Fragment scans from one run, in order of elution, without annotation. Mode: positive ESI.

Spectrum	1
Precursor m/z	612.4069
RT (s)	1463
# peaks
(105.079 587)
(107.082 668)
(291.212 656)
(292.233 537)
(316.122 893)
(316.177 999)
(323.217 381)
(342.177 437)
(375.244 387)
(393.262 693)
(450.136 631)
(495.256 531)
(595.409 437)
(610.390 762)

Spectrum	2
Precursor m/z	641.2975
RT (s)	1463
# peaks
(107.091 63)
(109.100 94)
(322.155 101)
(330.179 79)
(341.256 73)
(343.131 999)
(344.137 236)
(363.159 84)
(365.169 65)
(384.148 213)
(464.148 62)
(487.195 65)
(591.401 64)
(639.333 106)

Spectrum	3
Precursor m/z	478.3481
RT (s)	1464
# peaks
(95.083 429)
(105.064 605)
(107.076 324)
(133.082 289)
(286.212 250)
(287.246 312)
(293.223 230)
(337.204 215)
(343.131 999)
(396.098 269)
(435.132 285)
(459.301 273)
(460.341 238)
(476.413 324)

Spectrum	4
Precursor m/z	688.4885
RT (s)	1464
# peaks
(95.092 407)
(111.072 335)
(133.086 999)
(265.163 434)
(296.114 355)
(343.139 993)
(344.142 486)
(362.103 342)
(384.162 414)
(389.149 335)
(464.315 447)
(549.482 381)
(656.483 375)
(686.531 447)

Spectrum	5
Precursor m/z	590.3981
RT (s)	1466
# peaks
(130.043 537)
(270.029 487)
(291.222 999)
(335.247 531)
(336.255 443)
(343.131 474)
(353.209 406)
(375.118 568)
(441.227 487)
(459.312 474)
(529.356 531)
(547.327 381)
(573.310 431)
(588.358 356)

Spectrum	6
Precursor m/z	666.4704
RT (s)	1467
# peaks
(95.078 175)
(101.062 164)
(107.083 208)
(133.082 172)
(307.253 320)
(319.090 210)
(321.226 236)
(327.281 183)
(337.124 208)
(343.133 188)
(633.453 166)
(647.436 422)
(649.446 172)
(664.450 999)

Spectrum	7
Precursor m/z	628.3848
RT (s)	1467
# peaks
(105.069 999)
(106.069 133)
(121.063 84)
(269.147 92)
(313.188 123)
(316.209 123)
(343.121 92)
(373.219 189)
(403.234 95)
(507.294 893)
(508.290 437)
(611.353 608)
(612.351 264)
(628.381 373)

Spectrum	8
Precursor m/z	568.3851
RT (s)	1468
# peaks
(101.093 255)
(121.064 294)
(129.072 220)
(279.219 269)
(291.226 999)
(292.236 318)
(343.125 676)
(357.243 215)
(359.116 279)
(363.128 358)
(405.121 240)
(407.188 323)
(414.302 749)
(434.357 220)

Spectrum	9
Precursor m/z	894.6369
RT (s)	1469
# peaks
(103.056 799)
(281.141 599)
(315.235 633)
(347.115 999)
(393.161 633)
(424.716 782)
(461.142 699)
(497.040 782)
(577.338 583)
(579.253 599)
(598.250 599)
(605.059 616)
(660.128 599)
(685.425 616)

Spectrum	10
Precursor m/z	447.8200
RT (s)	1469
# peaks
(95.079 224)
(126.091 134)
(133.063 181)
(183.136 145)
(268.074 137)
(280.168 131)
(307.260 999)
(308.262 230)
(329.262 170)
(347.083 131)
(370.233 178)
(414.297 129)
(429.202 131)
(445.469 186)

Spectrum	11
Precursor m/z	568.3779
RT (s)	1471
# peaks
(105.065 110)
(133.086 41)
(278.196 60)
(283.218 45)
(291.226 52)
(317.250 74)
(339.278 83)
(343.125 41)
(414.296 999)
(415.302 242)
(416.320 43)
(499.368 54)
(500.375 39)
(553.382 39)

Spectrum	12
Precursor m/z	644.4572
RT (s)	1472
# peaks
(109.103 124)
(133.091 133)
(265.154 136)
(316.182 461)
(330.199 108)
(335.131 346)
(343.131 999)
(344.133 348)
(353.210 144)
(361.117 226)
(521.234 125)
(592.364 105)
(626.926 108)
(627.438 124)

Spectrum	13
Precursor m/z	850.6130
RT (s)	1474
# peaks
(252.006 161)
(285.248 222)
(343.134 999)
(344.138 256)
(384.160 176)
(435.366 184)
(464.120 172)
(550.403 176)
(553.052 168)
(555.275 295)
(577.187 214)
(686.572 222)
(834.584 494)
(835.575 283)

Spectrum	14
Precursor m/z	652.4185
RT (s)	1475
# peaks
(104.100 31)
(124.994 76)
(131.081 36)
(133.085 26)
(321.149 485)
(322.141 70)
(323.154 57)
(324.146 42)
(339.160 36)
(362.173 145)
(633.387 24)
(637.405 41)
(650.425 27)
(652.418 999)

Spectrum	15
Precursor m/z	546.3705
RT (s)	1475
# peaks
(105.070 225)
(121.064 382)
(281.212 235)
(291.228 999)
(309.191 303)
(343.136 221)
(353.222 321)
(408.199 271)
(460.152 278)
(485.287 210)
(531.314 221)
(543.342 264)
(543.463 357)
(544.471 378)

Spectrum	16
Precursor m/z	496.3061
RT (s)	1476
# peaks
(91.052 54)
(105.067 999)
(106.074 79)
(121.063 66)
(129.067 54)
(130.041 482)
(131.076 67)
(269.147 61)
(271.156 770)
(272.160 61)
(375.211 520)
(376.218 47)
(438.207 43)
(479.300 44)

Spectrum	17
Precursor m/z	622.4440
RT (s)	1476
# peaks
(95.082 244)
(105.072 186)
(109.115 182)
(121.061 220)
(133.084 253)
(321.146 999)
(321.236 473)
(322.148 861)
(323.242 171)
(540.438 229)
(545.392 202)
(603.408 735)
(604.403 298)
(620.434 875)

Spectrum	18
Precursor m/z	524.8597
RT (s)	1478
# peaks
(105.059 294)
(107.077 274)
(121.061 680)
(133.081 387)
(291.232 999)
(299.186 367)
(317.244 431)
(335.266 524)
(342.193 269)
(344.139 338)
(488.284 348)
(495.209 284)
(522.383 289)
(523.320 401)

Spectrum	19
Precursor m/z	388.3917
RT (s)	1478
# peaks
(91.049 99)
(92.062 42)
(97.082 17)
(107.068 21)
(113.051 19)
(117.069 17)
(121.064 17)
(256.116 23)
(283.119 25)
(296.324 109)
(336.350 19)
(353.245 19)
(386.374 17)
(388.392 999)

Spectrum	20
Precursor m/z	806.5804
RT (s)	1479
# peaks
(270.706 150)
(283.162 106)
(331.248 97)
(343.124 106)
(344.139 158)
(359.112 104)
(443.276 110)
(466.176 108)
(474.149 102)
(548.320 100)
(607.770 112)
(789.548 323)
(790.539 282)
(806.586 999)

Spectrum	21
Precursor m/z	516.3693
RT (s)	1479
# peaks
(91.050 183)
(105.062 139)
(281.220 117)
(321.238 199)
(353.246 245)
(354.247 197)
(355.260 410)
(356.270 134)
(371.259 158)
(445.309 999)
(446.305 270)
(463.320 603)
(464.344 221)
(465.318 132)

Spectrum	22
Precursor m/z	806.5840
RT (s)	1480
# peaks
(139.079 41)
(265.137 44)
(302.088 45)
(323.216 45)
(343.132 94)
(346.206 41)
(365.254 44)
(454.097 44)
(625.528 56)
(789.577 265)
(790.542 210)
(791.529 82)
(793.512 91)
(806.577 999)

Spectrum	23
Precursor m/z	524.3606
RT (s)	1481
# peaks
(119.088 261)
(121.067 546)
(133.085 288)
(271.077 400)
(279.155 354)
(291.228 999)
(317.252 374)
(335.255 215)
(353.215 288)
(396.234 195)
(415.257 281)
(451.243 218)
(521.302 374)
(522.331 466)

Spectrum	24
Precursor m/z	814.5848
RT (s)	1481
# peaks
(335.237 549)
(336.248 482)
(343.136 306)
(353.247 681)
(355.262 999)
(356.271 276)
(743.578 306)
(744.515 441)
(762.529 376)
(763.540 276)
(781.554 320)
(797.531 306)
(798.572 379)
(814.594 450)

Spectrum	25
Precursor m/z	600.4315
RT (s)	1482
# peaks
(95.076 292)
(109.095 403)
(283.173 263)
(303.226 451)
(328.212 274)
(343.131 999)
(344.200 259)
(353.209 381)
(355.253 459)
(361.216 326)
(383.346 333)
(384.315 292)
(581.432 940)
(582.419 255)

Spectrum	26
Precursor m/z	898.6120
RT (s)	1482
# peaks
(111.060 999)
(275.187 867)
(282.120 792)
(292.224 659)
(306.096 754)
(341.017 659)
(413.230 811)
(494.103 923)
(517.283 754)
(533.148 698)
(586.143 923)
(826.298 999)
(850.383 735)
(882.581 754)

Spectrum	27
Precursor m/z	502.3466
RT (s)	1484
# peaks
(103.053 451)
(107.046 172)
(121.079 291)
(133.081 377)
(291.228 999)
(292.236 200)
(303.997 129)
(343.125 153)
(379.156 138)
(387.238 191)
(458.285 131)
(473.242 179)
(500.387 548)
(502.350 148)

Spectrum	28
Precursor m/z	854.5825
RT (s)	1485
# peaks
(113.055 573)
(262.033 377)
(291.260 524)
(303.196 459)
(344.140 491)
(419.397 336)
(427.384 393)
(543.236 369)
(557.270 352)
(559.107 336)
(686.341 377)
(787.460 336)
(828.133 377)
(854.570 999)

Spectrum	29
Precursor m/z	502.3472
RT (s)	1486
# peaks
(91.047 247)
(103.056 190)
(105.066 139)
(119.087 129)
(121.064 347)
(133.087 216)
(273.213 216)
(291.230 999)
(292.230 249)
(343.134 278)
(353.210 259)
(360.152 125)
(397.243 185)
(500.395 125)

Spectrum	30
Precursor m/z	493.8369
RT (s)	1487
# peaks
(113.011 61)
(121.059 66)
(130.041 999)
(131.048 65)
(248.049 146)
(251.200 77)
(272.209 59)
(273.185 65)
(302.202 59)
(306.242 62)
(307.277 79)
(323.163 68)
(327.311 59)
(458.301 77)

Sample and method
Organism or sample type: Bacillus subtilis
Acquired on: micrOTOF-Q II
Insecticidal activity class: A
Medium: A1 liquid medium
Method: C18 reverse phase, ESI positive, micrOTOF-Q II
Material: bacterial culture extract
Extract: ethyl acetate
Dataset: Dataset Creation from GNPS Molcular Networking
